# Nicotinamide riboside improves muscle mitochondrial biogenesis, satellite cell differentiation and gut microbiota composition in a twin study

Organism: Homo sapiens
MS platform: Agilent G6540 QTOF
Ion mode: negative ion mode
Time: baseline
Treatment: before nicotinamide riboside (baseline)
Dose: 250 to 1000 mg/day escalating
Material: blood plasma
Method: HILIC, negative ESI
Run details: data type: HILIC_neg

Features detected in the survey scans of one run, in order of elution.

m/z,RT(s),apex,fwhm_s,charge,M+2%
306.997,561,1.2e3,4,-,-
809.004,561,1.1e3,46,-,-
284.995,561,1.1e3,14,-,-
328.991,561,1.1e3,15,-,-
646.994,562,1.2e3,9,-,-
587.000,562,1.2e3,9,-,-
424.986,562,1.1e3,6,-,-
667.002,562,1.1e3,49,-,-
298.996,562,1.1e3,15,-,-
354.995,563,1.3e3,11,-,-
564.993,563,1.3e3,7,-,-
274.992,563,1.3e3,29,-,-
370.996,563,1.1e3,17,-,-
506.994,563,1.2e3,26,-,-
468.994,563,1.2e3,9,-,-
226.979,564,1.4e3,7,-,-
338.996,564,1.3e3,5,-,-
576.996,564,1.3e3,28,-,-
625.001,564,1.3e3,26,-,-
544.997,564,1.2e3,18,-,-
252.991,564,1.1e3,24,-,-
610.996,564,1.1e3,12,-,-
290.989,565,1.4e3,17,-,-
412.995,565,1.2e3,5,-,-
386.991,566,1.4e3,51,-,-
516.996,566,1.3e3,27,-,-
616.994,566,1.3e3,17,-,-
92.007,566,1.5e3,10,-,-
520.994,567,1.4e3,62,-,-
442.994,568,1.4e3,7,-,-
352.993,568,1.2e3,2,-,-
292.991,568,1.2e3,4,-,-
602.993,568,1.1e3,10,-,-
799.001,568,1.1e3,15,-,-
482.995,568,1.6e3,44,-,-
651.000,568,1.3e3,18,-,-
488.989,568,1.3e3,8,-,-
384.993,568,1.3e3,32,-,-
410.993,568,1.1e3,10,-,-
730.999,568,1.1e3,40,-,-
